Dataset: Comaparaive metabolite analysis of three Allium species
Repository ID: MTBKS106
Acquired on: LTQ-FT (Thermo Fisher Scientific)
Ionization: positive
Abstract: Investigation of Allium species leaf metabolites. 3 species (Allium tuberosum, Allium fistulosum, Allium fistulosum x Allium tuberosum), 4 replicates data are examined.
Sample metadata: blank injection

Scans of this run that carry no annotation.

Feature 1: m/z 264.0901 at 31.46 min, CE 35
(235.848 3), (249.133 100)

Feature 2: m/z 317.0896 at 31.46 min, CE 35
(151.074 19), (177.160 22), (260.934 61), (271.078 100), (273.107 24), (277.039 21), (288.916 27), (298.169 59), (299.221 86), (309.078 23)

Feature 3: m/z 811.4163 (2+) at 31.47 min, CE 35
(666.090 24), (679.880 42), (680.627 39), (722.666 16), (736.319 76), (737.063 100), (788.099 22), (793.231 10), (1164.572 23), (1165.591 11)

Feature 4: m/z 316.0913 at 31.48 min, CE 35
(255.151 43), (261.106 48), (274.103 18), (274.974 18), (287.084 19), (288.040 27), (297.869 100), (299.040 33), (299.967 18), (306.939 26)

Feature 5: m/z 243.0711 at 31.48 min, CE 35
(102.113 32), (144.885 22), (159.191 18), (197.162 29), (215.058 17), (225.204 100), (226.800 19), (233.849 35), (235.118 57), (235.752 20)

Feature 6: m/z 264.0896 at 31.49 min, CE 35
(218.096 5), (235.746 5), (246.254 12), (249.016 100), (251.124 3)

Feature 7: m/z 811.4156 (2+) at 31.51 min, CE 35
(666.027 22), (680.139 87), (681.043 15), (722.681 26), (736.298 97), (737.015 100), (788.175 40), (793.149 14), (1164.495 29), (1165.546 20)

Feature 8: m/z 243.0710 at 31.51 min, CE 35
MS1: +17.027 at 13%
(169.016 12), (202.004 22), (214.930 34), (216.079 14), (225.116 100), (228.078 41), (233.212 12), (234.886 34), (235.735 54), (243.068 11)

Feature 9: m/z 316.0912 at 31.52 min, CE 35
(261.032 70), (269.992 53), (273.282 70), (274.844 85), (278.849 23), (287.258 31), (292.332 42), (297.247 49), (298.294 100), (301.326 32)

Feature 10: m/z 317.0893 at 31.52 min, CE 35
(205.142 26), (261.031 49), (271.077 100), (272.891 79), (273.950 64), (276.006 74), (276.883 25), (298.269 45), (299.191 82), (301.110 44)

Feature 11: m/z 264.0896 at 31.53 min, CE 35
(218.123 9), (236.030 5), (246.099 11), (249.001 100)

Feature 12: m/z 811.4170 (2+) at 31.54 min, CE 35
(666.082 18), (679.834 41), (680.517 48), (722.666 18), (736.295 85), (737.030 100), (788.084 31), (793.205 14), (1164.528 28), (1165.488 15)

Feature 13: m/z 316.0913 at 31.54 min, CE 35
(177.204 26), (260.932 75), (270.274 41), (273.144 42), (275.079 24), (278.986 36), (297.109 26), (297.974 100), (300.192 25), (307.209 39)

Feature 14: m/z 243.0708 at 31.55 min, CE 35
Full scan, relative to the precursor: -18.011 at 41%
(111.036 7), (157.028 25), (193.149 9), (196.985 16), (202.169 23), (209.176 12), (213.054 15), (225.094 100), (227.243 13), (227.969 9)

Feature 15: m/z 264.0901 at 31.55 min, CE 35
(235.809 4), (249.021 100)

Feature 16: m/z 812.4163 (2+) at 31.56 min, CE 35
(667.071 13), (680.263 20), (680.888 31), (681.539 20), (723.552 15), (736.712 31), (737.557 100), (789.196 27), (794.536 14), (1166.545 12)

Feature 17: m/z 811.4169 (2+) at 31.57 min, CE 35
(666.068 19), (679.828 36), (680.512 46), (722.596 22), (736.339 70), (737.062 100), (788.149 28), (1065.520 12), (1164.588 23), (1165.586 15)

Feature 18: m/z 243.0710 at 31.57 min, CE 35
(87.888 39), (173.041 33), (197.012 22), (201.967 32), (207.251 37), (223.007 21), (225.077 100), (233.291 20), (234.962 44), (235.735 46)

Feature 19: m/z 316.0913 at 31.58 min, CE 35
(260.924 22), (272.805 26), (274.826 42), (279.003 18), (288.170 43), (297.252 58), (298.255 100), (300.178 18), (307.174 39), (308.134 36)

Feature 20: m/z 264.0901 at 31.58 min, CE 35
(235.969 4), (246.021 7), (248.974 100), (259.938 3)

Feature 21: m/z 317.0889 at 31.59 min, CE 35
(175.157 18), (178.161 19), (261.023 38), (271.107 74), (273.126 36), (275.740 66), (289.040 40), (296.338 21), (298.198 37), (299.135 100)

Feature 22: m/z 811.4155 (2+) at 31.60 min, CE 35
(666.062 16), (679.858 46), (680.561 46), (722.602 21), (736.303 82), (737.034 100), (788.029 28), (793.208 11), (1164.539 21), (1165.550 18)

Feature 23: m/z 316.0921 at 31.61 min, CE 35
(254.300 20), (255.313 20), (261.049 100), (273.209 20), (274.999 67), (297.240 55), (298.203 83), (300.073 94), (306.727 24), (307.370 25)

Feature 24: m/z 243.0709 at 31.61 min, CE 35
(183.192 8), (197.151 7), (200.008 12), (201.093 12), (202.065 12), (221.246 8), (223.280 14), (225.196 100), (227.142 14), (235.219 72)

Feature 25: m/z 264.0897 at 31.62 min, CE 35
(235.900 4), (249.016 100)

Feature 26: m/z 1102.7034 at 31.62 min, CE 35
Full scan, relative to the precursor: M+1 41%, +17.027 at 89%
(485.245 20), (486.265 24), (607.320 10), (647.427 14), (648.360 26), (665.194 79), (666.306 100), (1043.829 10), (1044.544 18), (1084.582 40)

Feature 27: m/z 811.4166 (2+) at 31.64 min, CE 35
(666.477 10), (680.090 48), (680.917 12), (722.566 13), (736.630 100), (737.468 22), (787.880 10), (788.610 13), (1164.495 14), (1165.501 12)

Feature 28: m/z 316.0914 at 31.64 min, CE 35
(260.235 19), (260.926 100), (270.045 29), (272.824 28), (273.906 46), (274.780 34), (288.085 55), (297.202 78), (298.145 85), (299.958 56)

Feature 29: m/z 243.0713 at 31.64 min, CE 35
(107.106 18), (143.101 15), (149.196 15), (168.894 17), (201.249 31), (201.930 16), (225.147 90), (226.911 17), (234.887 100), (235.875 23)

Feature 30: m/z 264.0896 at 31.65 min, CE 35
(180.073 3), (217.991 6), (222.952 4), (235.939 5), (246.160 10), (246.903 4), (248.988 100)

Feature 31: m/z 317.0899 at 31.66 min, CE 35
(261.035 50), (262.100 24), (271.234 71), (273.091 36), (273.971 21), (275.877 100), (285.095 23), (298.307 48), (299.139 87), (301.066 44)

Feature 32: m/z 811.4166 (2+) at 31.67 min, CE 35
(666.062 13), (679.835 28), (680.580 27), (722.637 11), (736.557 100), (737.501 19), (788.222 18), (793.515 8), (1164.488 16), (1165.560 10)

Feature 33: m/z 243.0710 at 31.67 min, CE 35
(95.049 10), (159.145 11), (199.177 10), (201.168 15), (202.030 8), (220.910 16), (222.762 26), (224.182 11), (225.199 100), (234.295 24)

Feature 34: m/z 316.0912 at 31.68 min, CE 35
(255.137 39), (260.823 89), (270.112 60), (273.279 100), (274.984 63), (287.881 47), (296.371 48), (297.313 45), (298.360 65), (301.269 65)

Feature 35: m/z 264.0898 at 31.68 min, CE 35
(235.890 5), (246.171 6), (248.969 100)

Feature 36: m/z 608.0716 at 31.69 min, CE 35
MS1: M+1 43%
(352.941 6), (363.274 9), (367.897 6), (395.291 100), (396.256 25), (427.001 9), (442.006 40), (561.036 5), (590.068 51), (591.877 12)

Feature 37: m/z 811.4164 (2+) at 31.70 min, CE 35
(666.491 8), (680.098 54), (681.091 9), (722.369 8), (736.607 100), (737.501 23), (788.218 23), (793.180 9), (1164.505 17), (1165.554 11)

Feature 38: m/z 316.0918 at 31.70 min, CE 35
(260.894 100), (270.068 52), (273.218 40), (275.058 27), (279.054 31), (288.289 42), (297.221 50), (298.070 81), (299.966 37), (308.126 23)

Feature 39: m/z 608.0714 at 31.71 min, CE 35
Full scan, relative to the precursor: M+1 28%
(363.253 7), (367.826 4), (395.282 100), (396.243 20), (427.117 5), (441.888 31), (561.051 6), (576.065 4), (590.038 34), (591.862 10)

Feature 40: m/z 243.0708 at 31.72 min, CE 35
(157.135 27), (202.059 32), (213.139 30), (214.869 31), (221.770 27), (225.143 100), (226.148 31), (234.026 56), (234.940 49), (235.746 30)

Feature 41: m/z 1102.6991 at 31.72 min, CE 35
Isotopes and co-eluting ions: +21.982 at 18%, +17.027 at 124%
(485.381 12), (486.241 22), (487.226 9), (607.307 8), (647.279 15), (648.363 21), (665.266 57), (666.283 100), (1044.534 25), (1084.544 40)

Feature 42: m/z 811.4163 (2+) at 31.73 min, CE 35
(666.512 8), (680.139 43), (681.063 7), (722.626 10), (736.575 100), (737.496 20), (788.134 20), (1065.557 7), (1164.491 16), (1165.519 8)

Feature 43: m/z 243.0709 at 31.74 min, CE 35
(158.893 23), (169.036 16), (186.924 24), (201.115 27), (202.100 17), (207.006 26), (212.117 26), (222.107 22), (225.197 98), (234.969 100)

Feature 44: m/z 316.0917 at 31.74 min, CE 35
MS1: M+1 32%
(261.082 78), (273.055 100), (274.144 35), (287.866 41), (297.299 99), (301.267 50), (304.065 42), (304.750 43), (306.748 79), (309.170 33)

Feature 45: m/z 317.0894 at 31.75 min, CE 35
(253.197 27), (260.961 47), (262.092 16), (271.073 100), (272.964 21), (275.795 42), (295.992 22), (298.195 35), (299.224 69), (309.219 21)

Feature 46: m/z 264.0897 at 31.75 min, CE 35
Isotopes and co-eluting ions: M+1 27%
(235.731 4), (246.267 7), (248.971 100)

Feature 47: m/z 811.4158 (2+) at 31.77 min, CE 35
(665.766 8), (680.035 48), (680.991 11), (722.585 11), (736.576 100), (737.488 20), (788.090 20), (793.671 9), (1164.551 14), (1165.584 10)

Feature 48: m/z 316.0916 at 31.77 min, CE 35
(261.022 39), (269.103 30), (270.271 25), (273.040 57), (274.167 29), (275.101 81), (288.025 100), (298.271 37), (306.853 65), (309.230 29)

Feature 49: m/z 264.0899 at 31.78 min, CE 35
(218.159 4), (236.023 7), (246.233 9), (249.030 100)

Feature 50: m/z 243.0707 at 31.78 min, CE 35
(77.063 9), (106.887 9), (161.067 9), (183.074 9), (198.955 17), (201.247 23), (202.079 31), (205.085 12), (225.171 100), (235.132 27)

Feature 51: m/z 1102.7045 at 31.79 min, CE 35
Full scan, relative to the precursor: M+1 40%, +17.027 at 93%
(485.318 17), (486.267 16), (647.351 25), (648.280 23), (665.247 73), (666.302 100), (971.516 12), (1044.544 24), (1084.144 12), (1084.758 40)

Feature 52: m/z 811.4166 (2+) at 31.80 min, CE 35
(666.124 22), (679.929 45), (680.536 38), (722.633 22), (736.387 100), (737.049 76), (788.143 30), (793.567 12), (1164.533 27), (1165.534 16)

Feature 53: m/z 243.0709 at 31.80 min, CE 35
(147.116 8), (177.090 13), (187.133 19), (197.121 11), (198.808 40), (201.001 8), (201.858 26), (212.181 20), (215.205 17), (225.050 100)

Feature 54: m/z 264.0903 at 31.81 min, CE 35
(217.867 3), (236.031 3), (246.253 4), (248.957 100), (250.949 4)

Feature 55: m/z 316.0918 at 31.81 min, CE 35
(261.027 100), (272.221 16), (273.139 48), (274.324 24), (278.958 26), (287.773 50), (297.068 47), (297.685 34), (298.300 58), (307.148 45)

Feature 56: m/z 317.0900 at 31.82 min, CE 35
(261.072 41), (261.945 54), (271.213 100), (272.935 83), (273.891 38), (275.986 95), (288.941 32), (294.958 56), (298.167 75), (299.186 75)

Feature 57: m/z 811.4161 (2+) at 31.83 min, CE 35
(666.012 24), (680.082 100), (736.299 97), (736.908 92), (737.549 31), (788.517 28), (793.653 17), (1065.464 16), (1164.508 31), (1165.425 18)

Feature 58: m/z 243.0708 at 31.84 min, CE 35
(161.151 14), (185.921 15), (199.133 16), (200.849 14), (202.067 27), (206.025 14), (206.893 15), (225.161 100), (234.052 18), (234.913 60)

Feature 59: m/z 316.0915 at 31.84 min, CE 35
(188.112 15), (213.932 17), (260.029 15), (261.134 71), (271.900 15), (273.179 51), (279.150 16), (286.101 18), (288.283 64), (297.703 100)

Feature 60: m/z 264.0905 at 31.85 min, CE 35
(218.103 6), (246.275 9), (249.024 100)

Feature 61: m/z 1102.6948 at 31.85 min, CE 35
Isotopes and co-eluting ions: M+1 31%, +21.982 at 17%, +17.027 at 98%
(485.329 20), (486.288 18), (647.301 22), (648.376 29), (665.239 79), (666.381 100), (892.481 10), (893.370 10), (1044.506 29), (1084.466 46)

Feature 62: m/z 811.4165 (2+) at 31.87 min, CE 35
(666.049 13), (679.800 24), (680.496 27), (722.562 14), (736.608 100), (737.527 12), (788.135 19), (793.114 8), (1164.563 17), (1165.487 10)

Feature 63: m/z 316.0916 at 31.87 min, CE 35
(260.984 58), (270.033 83), (273.121 47), (275.141 50), (287.361 26), (288.311 35), (297.321 49), (298.235 100), (300.258 34), (303.990 45)

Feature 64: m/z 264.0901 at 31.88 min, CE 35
(218.074 4), (236.052 4), (245.161 3), (246.245 8), (248.978 100)

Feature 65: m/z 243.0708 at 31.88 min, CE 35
(175.164 12), (199.957 19), (202.050 17), (213.144 19), (219.919 13), (222.253 53), (225.128 87), (226.127 15), (234.239 13), (235.207 100)

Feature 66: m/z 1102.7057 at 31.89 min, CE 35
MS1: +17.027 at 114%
(485.376 14), (486.269 13), (608.337 10), (647.281 26), (648.330 22), (665.245 72), (666.271 100), (989.577 10), (1044.510 33), (1084.749 41)

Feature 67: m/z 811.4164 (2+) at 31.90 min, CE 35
(666.076 22), (679.891 53), (680.551 43), (722.606 19), (736.287 95), (737.057 100), (788.106 27), (1065.430 13), (1164.558 29), (1165.551 16)

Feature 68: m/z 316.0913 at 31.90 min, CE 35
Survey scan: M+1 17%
(249.891 25), (260.751 100), (270.145 39), (273.073 79), (274.249 37), (275.046 40), (279.142 23), (296.057 21), (298.160 71), (300.062 32)

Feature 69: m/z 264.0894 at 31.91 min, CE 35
(218.020 4), (235.925 5), (246.293 6), (249.013 100)

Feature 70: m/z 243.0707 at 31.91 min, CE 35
(173.140 17), (187.056 29), (201.031 25), (202.087 25), (207.061 15), (215.127 23), (225.109 85), (233.924 25), (235.092 100), (235.793 40)

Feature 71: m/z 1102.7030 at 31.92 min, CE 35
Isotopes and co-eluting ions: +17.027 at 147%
(486.240 19), (647.252 22), (648.329 27), (665.204 72), (666.306 100), (892.334 13), (893.359 10), (1044.387 23), (1083.934 10), (1084.679 32)

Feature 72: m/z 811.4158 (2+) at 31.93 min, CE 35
(665.837 8), (680.055 51), (680.992 10), (722.637 12), (736.583 100), (737.514 19), (788.075 20), (793.204 8), (1164.563 18), (1165.549 11)

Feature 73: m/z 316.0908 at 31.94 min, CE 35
(174.137 14), (227.031 19), (260.981 70), (273.152 44), (275.095 32), (286.325 27), (287.784 50), (297.315 100), (298.241 62), (301.089 15)

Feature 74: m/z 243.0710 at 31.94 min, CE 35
(177.102 20), (200.055 23), (201.126 22), (202.006 64), (213.127 38), (221.988 24), (223.215 16), (226.950 27), (231.149 18), (235.099 100)

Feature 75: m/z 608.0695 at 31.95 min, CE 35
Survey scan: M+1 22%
(363.216 8), (367.910 6), (395.205 100), (396.214 25), (426.938 8), (441.931 39), (560.966 7), (576.033 5), (590.015 48), (591.981 11)

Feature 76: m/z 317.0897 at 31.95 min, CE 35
(151.024 29), (261.032 48), (271.179 84), (273.075 30), (275.748 100), (276.856 32), (289.152 22), (297.874 19), (299.254 58), (301.156 36)

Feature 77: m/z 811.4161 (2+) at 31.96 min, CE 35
(665.990 18), (680.141 79), (681.025 13), (722.656 23), (736.289 86), (737.038 100), (788.121 30), (1164.548 27), (1165.556 17), (1221.556 13)

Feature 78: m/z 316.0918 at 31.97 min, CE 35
(260.983 68), (269.963 31), (273.043 62), (279.075 40), (287.798 46), (292.783 29), (297.338 67), (298.290 100), (299.839 35), (307.032 75)

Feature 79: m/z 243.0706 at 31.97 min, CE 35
(159.182 8), (168.831 12), (187.196 13), (201.074 12), (202.043 28), (215.177 22), (225.122 70), (226.069 22), (226.799 9), (235.270 100)

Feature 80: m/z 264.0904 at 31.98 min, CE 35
(218.197 6), (235.749 7), (246.190 6), (248.999 100)

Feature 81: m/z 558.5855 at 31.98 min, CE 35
(456.474 13), (461.840 11), (462.479 86), (465.782 14), (471.028 7), (471.731 100), (503.350 19), (509.393 5), (546.482 11), (547.152 15)

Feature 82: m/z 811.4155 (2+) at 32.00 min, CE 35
(666.635 12), (680.099 78), (681.037 17), (722.616 23), (736.396 100), (737.032 82), (788.081 27), (793.138 14), (1164.484 28), (1165.503 16)

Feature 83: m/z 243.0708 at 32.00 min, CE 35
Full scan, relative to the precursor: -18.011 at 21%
(131.076 6), (202.042 20), (211.099 10), (214.051 7), (221.192 20), (225.143 63), (228.916 6), (234.050 51), (235.206 100), (235.983 8)

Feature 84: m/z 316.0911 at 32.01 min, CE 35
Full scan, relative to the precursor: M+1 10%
(161.166 27), (255.009 38), (261.049 100), (270.162 25), (272.146 41), (273.010 57), (275.102 26), (288.304 27), (292.899 25), (298.069 45)

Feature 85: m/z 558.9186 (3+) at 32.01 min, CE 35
(456.423 10), (462.425 83), (465.824 12), (471.698 100), (503.332 15), (509.415 10), (537.383 4), (546.682 22), (547.413 9), (706.978 5)

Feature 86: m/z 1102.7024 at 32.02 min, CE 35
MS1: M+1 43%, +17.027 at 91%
(485.336 11), (486.293 15), (608.393 11), (647.354 25), (648.345 25), (665.373 75), (666.397 100), (1043.690 11), (1044.570 25), (1084.704 44)

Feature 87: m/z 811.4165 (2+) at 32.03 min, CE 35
(666.032 13), (680.113 53), (681.086 10), (723.154 8), (736.560 100), (737.493 19), (788.117 18), (1164.560 17), (1165.568 10), (1221.634 8)

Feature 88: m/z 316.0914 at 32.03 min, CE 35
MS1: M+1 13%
(205.112 19), (232.971 20), (261.122 100), (273.214 78), (274.990 34), (287.934 75), (291.865 42), (295.958 27), (298.338 73), (300.163 60)

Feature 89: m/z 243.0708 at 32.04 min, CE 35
(185.031 33), (199.077 17), (201.153 35), (202.099 16), (211.999 19), (220.020 19), (221.893 34), (225.116 100), (228.232 20), (234.232 20)

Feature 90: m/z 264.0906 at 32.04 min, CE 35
(235.984 4), (237.028 3), (246.200 6), (248.990 100), (251.096 3)

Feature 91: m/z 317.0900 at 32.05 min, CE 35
(261.068 100), (262.096 18), (266.985 19), (271.155 63), (272.898 46), (274.145 28), (292.053 24), (296.924 25), (298.306 60), (299.262 48)

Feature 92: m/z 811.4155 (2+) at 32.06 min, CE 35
(666.484 8), (680.097 56), (681.098 9), (722.586 14), (736.581 100), (737.524 24), (788.089 19), (793.424 9), (1164.573 16), (1165.537 10)

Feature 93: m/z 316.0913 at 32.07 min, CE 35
(241.908 21), (251.097 34), (260.992 100), (270.078 49), (275.057 31), (297.186 41), (298.271 67), (299.715 21), (306.812 44), (308.134 99)

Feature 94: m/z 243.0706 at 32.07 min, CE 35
(88.030 21), (147.084 25), (173.186 41), (182.914 18), (199.791 27), (202.027 51), (207.219 21), (215.118 29), (222.198 100), (225.026 84)

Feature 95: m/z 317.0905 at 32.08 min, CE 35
(260.997 45), (271.306 64), (273.029 24), (274.066 38), (275.846 64), (285.069 19), (290.109 18), (298.071 31), (299.201 100), (301.119 24)

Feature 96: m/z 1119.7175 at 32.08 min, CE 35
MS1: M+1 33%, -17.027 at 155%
(665.057 98), (729.684 68), (795.979 32), (813.189 100), (867.670 67), (898.126 62), (935.732 98), (1072.952 16), (1108.892 32)

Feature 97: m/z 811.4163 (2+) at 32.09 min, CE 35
(666.084 16), (679.839 45), (680.616 48), (722.613 19), (736.385 100), (737.065 91), (788.131 33), (1065.513 12), (1164.552 29), (1165.547 15)

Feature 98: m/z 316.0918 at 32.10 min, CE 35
(261.064 100), (270.076 56), (272.256 39), (275.067 18), (280.300 24), (297.138 58), (298.202 45), (300.798 52), (301.747 17), (306.917 16)

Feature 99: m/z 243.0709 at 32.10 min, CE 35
(146.119 14), (169.047 17), (185.135 16), (187.128 19), (197.179 14), (202.124 27), (215.076 13), (222.061 31), (225.265 100), (227.202 14)

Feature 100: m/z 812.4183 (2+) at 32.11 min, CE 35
(680.163 29), (680.845 52), (681.456 17), (723.643 17), (736.652 39), (737.321 100), (737.993 49), (788.980 29), (794.540 16), (1166.559 19)

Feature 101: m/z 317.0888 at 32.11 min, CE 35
(252.899 47), (261.116 48), (271.089 100), (273.209 44), (275.975 55), (281.150 36), (293.733 35), (298.143 55), (299.259 90), (307.669 47)

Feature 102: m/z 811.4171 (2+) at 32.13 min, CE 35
(666.534 8), (680.052 42), (680.998 10), (722.656 12), (736.607 100), (737.504 23), (788.104 18), (793.153 9), (1164.559 14), (1165.567 11)

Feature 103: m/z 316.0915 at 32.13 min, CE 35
(261.074 100), (272.089 35), (273.200 55), (274.153 60), (275.057 52), (279.109 89), (288.172 80), (298.092 97), (301.857 41), (307.977 46)

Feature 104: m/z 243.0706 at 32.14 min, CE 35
(111.140 22), (169.086 29), (197.133 23), (199.907 14), (201.100 17), (212.249 30), (225.221 100), (226.922 33), (228.139 13), (228.752 24)

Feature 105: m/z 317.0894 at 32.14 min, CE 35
(151.045 19), (253.113 17), (260.987 63), (271.218 75), (272.973 54), (275.986 100), (278.954 18), (281.206 19), (289.027 23), (299.032 60)

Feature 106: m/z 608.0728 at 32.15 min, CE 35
(353.102 10), (367.841 12), (395.209 100), (396.203 22), (426.989 13), (441.966 55), (561.045 8), (576.094 11), (590.023 78), (592.001 20)

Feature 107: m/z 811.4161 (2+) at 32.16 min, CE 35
(666.075 21), (680.116 69), (680.985 14), (722.643 26), (736.394 100), (737.033 93), (788.089 34), (1065.568 14), (1164.502 23), (1165.478 16)

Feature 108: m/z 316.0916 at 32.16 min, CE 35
(261.166 85), (271.982 45), (273.166 80), (274.088 32), (274.907 31), (280.177 35), (288.216 50), (295.351 46), (297.285 100), (298.317 65)

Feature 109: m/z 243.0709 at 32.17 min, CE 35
(143.144 10), (175.144 9), (177.211 12), (202.066 30), (214.063 11), (225.072 60), (226.751 36), (233.948 49), (234.963 100), (235.823 77)

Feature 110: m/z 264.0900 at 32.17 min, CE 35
(235.875 3), (246.234 7), (248.993 100), (251.135 3)

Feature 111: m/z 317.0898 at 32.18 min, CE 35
(151.187 28), (255.222 28), (258.223 32), (260.936 47), (271.205 100), (273.080 42), (289.776 28), (295.895 28), (298.338 37), (299.148 65)

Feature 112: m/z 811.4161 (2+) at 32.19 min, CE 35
(665.822 8), (680.105 47), (681.130 10), (722.638 11), (736.619 100), (737.533 14), (788.068 18), (793.644 10), (1164.559 15), (1165.587 11)

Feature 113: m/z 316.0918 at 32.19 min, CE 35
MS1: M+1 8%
(215.172 86), (230.284 42), (256.972 44), (260.089 42), (260.990 90), (273.191 63), (274.883 45), (284.113 50), (287.927 87), (298.089 100)

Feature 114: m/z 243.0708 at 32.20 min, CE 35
(199.068 11), (199.919 13), (201.145 23), (202.046 34), (206.930 13), (215.210 16), (221.176 24), (225.089 100), (235.077 87), (235.981 32)

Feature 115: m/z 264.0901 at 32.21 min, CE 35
(246.225 4), (249.058 100)

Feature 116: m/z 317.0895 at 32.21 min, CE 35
(261.024 49), (261.986 18), (271.224 54), (273.242 19), (275.857 41), (289.078 32), (296.164 27), (298.177 21), (299.312 100), (309.250 20)

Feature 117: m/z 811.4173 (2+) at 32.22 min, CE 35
(665.849 9), (680.094 51), (681.113 9), (722.614 11), (736.566 100), (737.495 23), (788.107 22), (1065.496 7), (1164.532 16), (1165.547 10)

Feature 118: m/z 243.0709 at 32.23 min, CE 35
(86.005 7), (135.176 7), (169.139 11), (202.079 8), (215.033 17), (225.096 100), (231.086 13), (234.119 23), (235.258 80), (236.810 12)
